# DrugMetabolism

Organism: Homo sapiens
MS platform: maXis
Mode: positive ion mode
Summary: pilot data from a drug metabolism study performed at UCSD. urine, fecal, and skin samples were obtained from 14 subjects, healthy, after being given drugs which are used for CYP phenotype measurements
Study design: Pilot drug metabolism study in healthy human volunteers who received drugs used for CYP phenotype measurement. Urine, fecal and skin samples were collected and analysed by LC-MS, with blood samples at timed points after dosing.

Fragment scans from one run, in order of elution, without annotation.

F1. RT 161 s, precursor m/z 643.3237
[85.026, 7] / [86.094, 9] / [173.090, 6] / [173.128, 100] / [174.127, 20] / [175.112, 14] / [201.086, 13] / [201.124, 98] / [234.091, 8] / [252.102, 6] / [272.159, 29] / [337.197, 9] / [401.202, 29] / [486.296, 7] / [514.288, 9] / [571.302, 6] / [576.621, 9] / [580.279, 13] / [581.277, 11] / [582.302, 6] / [593.294, 6] / [607.513, 7] / [625.305, 21] / [625.811, 11] / [637.332, 6] / [637.984, 10] / [638.039, 6] / [643.324, 45]

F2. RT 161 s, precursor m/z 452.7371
[112.082, 7] / [138.133, 9] / [167.114, 7] / [185.090, 18] / [209.163, 13] / [237.137, 9] / [240.072, 8] / [254.152, 9] / [263.142, 100] / [264.144, 31] / [265.140, 8] / [278.903, 8] / [280.143, 7] / [312.669, 8] / [317.172, 9] / [321.652, 9] / [321.682, 8] / [347.062, 8] / [350.173, 12] / [370.195, 14] / [380.239, 13] / [383.224, 8] / [405.139, 9] / [407.250, 12] / [408.235, 23] / [430.986, 10] / [435.332, 17] / [444.224, 11]

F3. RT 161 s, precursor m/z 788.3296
[175.119, 21] / [251.097, 11] / [323.048, 12] / [337.159, 13] / [354.172, 11] / [377.168, 11] / [412.770, 9] / [421.092, 14] / [421.170, 10] / [438.767, 9] / [448.208, 10] / [475.231, 15] / [488.774, 17] / [499.750, 15] / [538.684, 13] / [644.018, 10] / [644.728, 11] / [701.392, 10] / [712.822, 12] / [717.852, 11] / [718.771, 12] / [733.410, 15] / [753.016, 13] / [756.289, 20] / [761.846, 10] / [762.387, 14] / [784.378, 16] / [788.326, 100]

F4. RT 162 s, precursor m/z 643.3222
[173.101, 15] / [173.129, 73] / [179.101, 17] / [201.123, 80] / [202.129, 17] / [229.047, 14] / [258.891, 15] / [272.004, 14] / [272.155, 23] / [314.171, 24] / [365.205, 15] / [373.223, 15] / [401.210, 17] / [445.872, 15] / [502.599, 16] / [511.833, 15] / [550.934, 16] / [569.515, 14] / [580.274, 19] / [581.269, 15] / [584.319, 20] / [599.287, 15] / [602.042, 17] / [614.936, 16] / [625.304, 27] / [632.818, 14] / [637.648, 15] / [643.319, 100]

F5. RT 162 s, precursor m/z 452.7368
[132.100, 9] / [166.135, 9] / [167.086, 12] / [167.114, 16] / [182.153, 7] / [194.839, 14] / [194.952, 9] / [195.109, 9] / [227.176, 13] / [233.051, 9] / [254.155, 7] / [257.158, 11] / [263.138, 100] / [264.138, 26] / [265.151, 18] / [284.210, 10] / [333.186, 12] / [350.167, 14] / [360.258, 8] / [361.194, 11] / [370.211, 17] / [379.119, 11] / [436.336, 12] / [438.168, 11] / [438.268, 11] / [443.736, 24] / [450.897, 16] / [452.740, 14]

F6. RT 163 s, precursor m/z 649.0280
[135.002, 10] / [138.063, 12] / [198.086, 10] / [200.100, 9] / [201.122, 9] / [229.116, 12] / [260.202, 14] / [308.939, 11] / [311.141, 10] / [364.864, 10] / [387.240, 17] / [417.742, 11] / [436.878, 14] / [456.249, 12] / [468.256, 10] / [489.016, 9] / [494.230, 10] / [498.990, 9] / [508.802, 11] / [515.479, 9] / [529.629, 11] / [539.216, 21] / [544.959, 9] / [548.003, 9] / [596.703, 17] / [609.345, 17] / [645.014, 15] / [649.037, 100]

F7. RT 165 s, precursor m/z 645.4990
[83.020, 48] / [84.080, 38] / [136.096, 47] / [149.020, 43] / [157.135, 43] / [173.133, 100] / [201.125, 80] / [219.064, 48] / [274.091, 44] / [296.033, 42] / [322.189, 52] / [325.212, 42] / [325.683, 55] / [329.194, 49] / [365.193, 44] / [378.832, 41] / [425.739, 56] / [442.216, 44] / [470.289, 37] / [481.753, 73] / [499.743, 53] / [553.996, 47] / [566.013, 45] / [588.325, 42] / [625.309, 47] / [638.119, 50] / [642.656, 45] / [643.656, 80]

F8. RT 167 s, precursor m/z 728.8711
[129.105, 6] / [143.118, 5] / [171.079, 7] / [171.117, 5] / [198.129, 5] / [203.098, 6] / [217.102, 6] / [243.128, 5] / [299.166, 7] / [321.018, 5] / [436.912, 5] / [440.223, 5] / [458.223, 8] / [461.257, 7] / [486.917, 5] / [524.253, 7] / [546.281, 8] / [554.984, 5] / [562.289, 8] / [592.033, 5] / [603.812, 8] / [613.360, 6] / [671.327, 6] / [714.627, 8] / [724.369, 6] / [724.609, 9] / [724.876, 5] / [728.869, 100]

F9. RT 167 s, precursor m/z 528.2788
[86.096, 100] / [132.099, 88] / [168.067, 14] / [190.138, 16] / [211.080, 9] / [235.134, 11] / [243.127, 13] / [245.186, 78] / [251.147, 9] / [273.143, 10] / [319.659, 11] / [324.146, 13] / [324.718, 11] / [327.152, 12] / [341.111, 9] / [397.189, 9] / [406.191, 11] / [406.697, 20] / [423.974, 11] / [431.201, 12] / [439.722, 13] / [440.235, 13] / [442.897, 11] / [453.728, 22] / [454.225, 26] / [462.730, 12] / [464.201, 12] / [519.265, 11]

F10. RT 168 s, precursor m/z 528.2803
[86.096, 100] / [87.099, 7] / [89.932, 5] / [132.102, 72] / [173.125, 11] / [201.122, 9] / [202.127, 4] / [245.192, 12] / [251.149, 23] / [316.134, 4] / [317.152, 5] / [356.133, 4] / [360.698, 7] / [362.683, 5] / [368.125, 7] / [374.226, 5] / [397.183, 19] / [406.123, 5] / [406.188, 15] / [437.229, 14] / [453.189, 9] / [453.725, 18] / [454.231, 13] / [462.723, 5] / [505.262, 5] / [519.279, 8] / [519.785, 5] / [528.274, 8]

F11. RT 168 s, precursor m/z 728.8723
[144.077, 8] / [155.046, 9] / [225.118, 8] / [238.117, 7] / [252.105, 8] / [287.134, 10] / [304.167, 8] / [458.229, 11] / [485.246, 9] / [502.216, 11] / [524.921, 11] / [651.314, 10] / [657.389, 8] / [662.831, 11] / [663.374, 10] / [671.702, 8] / [679.299, 9] / [685.848, 9] / [686.116, 23] / [686.375, 9] / [687.049, 9] / [706.130, 9] / [715.611, 8] / [715.828, 8] / [717.368, 9] / [720.142, 11] / [724.631, 12] / [728.876, 100]

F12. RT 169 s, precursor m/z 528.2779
[86.095, 100] / [87.098, 13] / [132.102, 77] / [133.110, 8] / [166.055, 8] / [173.130, 17] / [201.116, 7] / [234.129, 8] / [245.190, 16] / [251.152, 14] / [296.151, 12] / [317.124, 12] / [332.230, 9] / [342.907, 7] / [354.675, 9] / [383.696, 8] / [393.205, 9] / [397.187, 15] / [409.202, 10] / [413.905, 10] / [439.726, 7] / [444.712, 7] / [445.216, 14] / [448.733, 14] / [454.232, 8] / [454.725, 14] / [462.727, 8] / [520.287, 14]

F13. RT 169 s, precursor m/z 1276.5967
[187.140, 6] / [215.143, 6] / [246.993, 4] / [325.186, 4] / [344.186, 11] / [457.266, 6] / [471.172, 7] / [472.106, 5] / [524.270, 6] / [600.293, 4] / [621.288, 4] / [785.391, 5] / [909.408, 7] / [927.432, 11] / [978.504, 6] / [1021.787, 4] / [1038.974, 4] / [1047.964, 9] / [1048.469, 16] / [1048.978, 7] / [1049.444, 6] / [1085.306, 5] / [1149.556, 6] / [1157.119, 4] / [1169.517, 25] / [1170.524, 9] / [1269.570, 4] / [1276.596, 100]

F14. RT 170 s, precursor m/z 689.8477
[86.095, 44] / [144.077, 23] / [172.071, 40] / [201.084, 22] / [212.063, 25] / [215.140, 21] / [227.111, 29] / [255.111, 34] / [273.126, 27] / [322.189, 44] / [500.780, 26] / [501.275, 33] / [501.756, 21] / [514.773, 25] / [550.279, 48] / [580.271, 100] / [581.276, 57] / [615.318, 31] / [650.816, 26] / [671.345, 24] / [679.337, 44] / [685.340, 72] / [685.592, 32] / [685.843, 29] / [686.342, 24] / [686.604, 21] / [687.148, 21] / [689.853, 50]

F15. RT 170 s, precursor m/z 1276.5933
[228.978, 10] / [333.051, 12] / [362.913, 10] / [644.020, 8] / [655.061, 10] / [748.928, 8] / [780.255, 8] / [835.976, 8] / [957.424, 9] / [1004.999, 7] / [1050.472, 12] / [1084.568, 7] / [1103.936, 7] / [1131.574, 9] / [1156.627, 7] / [1169.535, 14] / [1169.648, 7] / [1170.547, 9] / [1174.994, 8] / [1176.269, 10] / [1176.885, 7] / [1238.753, 8] / [1239.034, 9] / [1260.264, 12] / [1263.866, 9] / [1267.144, 9] / [1267.582, 10] / [1276.594, 100]

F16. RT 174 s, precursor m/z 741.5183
[116.096, 15] / [120.082, 100] / [121.082, 13] / [199.062, 12] / [212.103, 13] / [245.067, 18] / [253.092, 20] / [321.160, 13] / [325.186, 20] / [334.183, 12] / [338.180, 12] / [343.190, 23] / [392.868, 12] / [398.162, 16] / [400.751, 12] / [537.307, 11] / [538.297, 62] / [634.285, 14] / [680.121, 15] / [685.364, 40] / [700.484, 14] / [701.009, 15] / [701.379, 12] / [708.717, 12] / [731.364, 16] / [735.664, 13] / [739.599, 14] / [741.513, 26]

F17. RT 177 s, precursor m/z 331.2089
[98.974, 11] / [120.080, 8] / [147.086, 9] / [164.941, 12] / [185.065, 12] / [197.072, 7] / [199.120, 7] / [222.076, 9] / [227.119, 14] / [239.081, 7] / [240.090, 7] / [241.098, 34] / [242.100, 13] / [257.128, 8] / [262.883, 7] / [268.095, 9] / [283.078, 9] / [283.103, 28] / [284.117, 13] / [288.929, 7] / [288.951, 7] / [293.023, 7] / [301.113, 43] / [302.119, 12] / [308.943, 10] / [313.221, 9] / [315.177, 6] / [331.210, 100]

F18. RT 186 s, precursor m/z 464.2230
[203.069, 16] / [210.118, 6] / [212.093, 4] / [232.053, 3] / [237.096, 5] / [238.101, 4] / [253.130, 4] / [271.103, 4] / [272.113, 5] / [288.161, 11] / [289.162, 3] / [297.123, 21] / [298.117, 4] / [329.139, 5] / [355.251, 3] / [358.191, 4] / [386.188, 3] / [393.203, 3] / [400.000, 3] / [400.889, 4] / [404.182, 3] / [437.224, 4] / [442.952, 3] / [444.948, 5] / [446.200, 3] / [447.234, 7] / [462.292, 3] / [464.217, 100]

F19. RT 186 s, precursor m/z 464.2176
[81.071, 3] / [133.087, 2] / [134.089, 2] / [178.109, 2] / [196.092, 2] / [198.110, 2] / [237.099, 3] / [239.142, 2] / [253.193, 6] / [263.109, 3] / [271.204, 2] / [288.160, 6] / [289.166, 3] / [297.124, 35] / [298.125, 4] / [299.145, 3] / [316.154, 5] / [317.154, 2] / [318.149, 3] / [331.164, 3] / [333.177, 2] / [349.140, 3] / [363.015, 2] / [370.163, 3] / [388.160, 2] / [404.192, 3] / [420.229, 3] / [464.219, 100]

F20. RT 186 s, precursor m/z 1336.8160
[138.054, 27] / [167.033, 23] / [204.086, 29] / [274.092, 100] / [292.095, 25] / [825.038, 21] / [1059.670, 18] / [1246.531, 19] / [1254.480, 18] / [1255.528, 22] / [1255.801, 18] / [1270.007, 25] / [1283.087, 22] / [1285.132, 28] / [1316.898, 21] / [1319.562, 21] / [1323.081, 17] / [1324.405, 34] / [1328.510, 21] / [1328.843, 23] / [1329.708, 26] / [1332.428, 31] / [1333.081, 19] / [1333.816, 20] / [1334.633, 44] / [1334.817, 19]

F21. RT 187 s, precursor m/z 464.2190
[145.101, 4] / [161.009, 5] / [179.090, 5] / [181.078, 6] / [195.088, 3] / [200.044, 4] / [249.163, 4] / [250.111, 4] / [273.153, 3] / [287.127, 4] / [288.160, 4] / [289.165, 5] / [297.118, 14] / [298.126, 3] / [303.134, 4] / [323.092, 6] / [349.955, 7] / [391.117, 4] / [398.382, 7] / [404.200, 7] / [405.199, 6] / [407.068, 4] / [407.201, 4] / [412.284, 7] / [415.751, 4] / [446.232, 4] / [448.247, 4] / [464.220, 100]

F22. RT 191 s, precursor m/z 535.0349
[80.947, 25] / [183.115, 12] / [183.952, 25] / [184.077, 10] / [188.076, 30] / [193.079, 10] / [195.966, 17] / [263.332, 14] / [278.887, 9] / [293.961, 17] / [301.975, 18] / [302.987, 42] / [303.995, 10] / [323.006, 8] / [348.970, 20] / [349.980, 17] / [353.016, 9] / [359.193, 9] / [361.158, 12] / [429.022, 13] / [430.065, 9] / [446.164, 10] / [484.475, 11] / [490.843, 9] / [492.748, 12] / [496.886, 10] / [533.056, 8] / [535.034, 100]

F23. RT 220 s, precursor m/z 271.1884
[196.141, 6] / [206.251, 5] / [227.080, 3] / [252.173, 4] / [271.187, 100]

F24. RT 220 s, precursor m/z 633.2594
[148.076, 13] / [152.071, 6] / [188.075, 6] / [197.105, 6] / [198.072, 6] / [229.093, 8] / [239.114, 10] / [255.114, 8] / [256.126, 8] / [275.099, 7] / [285.121, 17] / [287.138, 8] / [290.101, 6] / [299.140, 59] / [300.145, 17] / [300.207, 6] / [301.132, 8] / [302.119, 7] / [317.111, 12] / [326.118, 9] / [327.142, 12] / [333.206, 6] / [351.148, 6] / [427.160, 11] / [500.234, 6] / [512.256, 6] / [515.233, 10] / [633.252, 100]

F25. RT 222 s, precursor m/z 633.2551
[124.037, 1] / [164.917, 1] / [201.106, 2] / [205.095, 2] / [225.107, 1] / [227.120, 2] / [241.128, 2] / [253.123, 2] / [255.114, 3] / [271.135, 2] / [273.125, 2] / [285.127, 2] / [299.052, 2] / [299.138, 21] / [300.144, 5] / [301.115, 3] / [302.117, 2] / [317.110, 5] / [326.129, 2] / [327.136, 2] / [330.934, 2] / [369.146, 2] / [427.142, 5] / [429.161, 8] / [514.213, 3] / [562.109, 2] / [573.227, 2] / [633.256, 100]

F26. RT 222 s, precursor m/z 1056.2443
[120.083, 27] / [138.055, 26] / [168.067, 33] / [169.134, 27] / [185.096, 19] / [204.088, 36] / [285.160, 26] / [366.141, 31] / [367.156, 20] / [603.321, 24] / [659.354, 22] / [674.356, 25] / [725.396, 20] / [772.117, 20] / [881.425, 20] / [897.884, 25] / [918.267, 21] / [924.839, 27] / [987.613, 23] / [1006.058, 25] / [1012.016, 26] / [1022.114, 30] / [1050.986, 22] / [1051.177, 21] / [1051.404, 26] / [1052.415, 21] / [1053.291, 23] / [1056.238, 100]

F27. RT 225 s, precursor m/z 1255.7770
[136.073, 30] / [147.075, 26] / [248.124, 31] / [398.198, 19] / [400.215, 18] / [416.216, 100] / [417.218, 17] / [508.671, 19] / [713.885, 16] / [1179.637, 21] / [1204.669, 16] / [1224.140, 17] / [1227.520, 20] / [1228.044, 16] / [1230.113, 29] / [1232.931, 16] / [1238.003, 19] / [1238.573, 17] / [1238.679, 16] / [1246.637, 17] / [1247.820, 19] / [1249.922, 17] / [1251.792, 17] / [1252.425, 21] / [1252.926, 29] / [1253.911, 21] / [1254.195, 20]

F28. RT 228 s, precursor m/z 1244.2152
[136.073, 32] / [248.124, 26] / [398.207, 32] / [416.216, 100] / [657.237, 21] / [1037.260, 32] / [1046.056, 22] / [1056.274, 23] / [1084.224, 20] / [1084.687, 21] / [1134.008, 20] / [1147.390, 27] / [1170.486, 20] / [1196.574, 23] / [1209.744, 21] / [1211.797, 30] / [1225.197, 26] / [1230.277, 22] / [1233.389, 20] / [1239.515, 22] / [1239.879, 20] / [1240.904, 22] / [1241.897, 40] / [1242.131, 47] / [1242.251, 60] / [1242.368, 27] / [1242.444, 64] / [1242.625, 33]

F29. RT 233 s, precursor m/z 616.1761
[162.962, 2] / [226.913, 3] / [242.869, 2] / [247.934, 4] / [248.979, 2] / [288.942, 2] / [290.914, 3] / [293.180, 2] / [331.951, 3] / [332.934, 2] / [343.973, 2] / [442.288, 2] / [452.744, 2] / [472.974, 2] / [475.989, 3] / [478.000, 4] / [478.816, 2] / [485.141, 2] / [498.150, 13] / [510.931, 2] / [540.000, 3] / [556.901, 2] / [557.162, 15] / [558.022, 3] / [558.169, 5] / [578.376, 3] / [614.181, 8] / [616.176, 100]

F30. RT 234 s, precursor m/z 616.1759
[89.057, 1] / [184.979, 1] / [186.119, 1] / [230.965, 1] / [289.935, 2] / [311.694, 1] / [352.943, 1] / [435.199, 1] / [446.019, 1] / [496.180, 1] / [497.141, 1] / [498.155, 6] / [499.152, 2] / [500.804, 1] / [540.000, 1] / [546.199, 1] / [555.169, 2] / [556.692, 1] / [557.161, 15] / [557.983, 1] / [558.011, 1] / [558.168, 7] / [559.059, 1] / [559.166, 2] / [569.236, 1] / [573.059, 1] / [614.180, 7] / [616.178, 100]
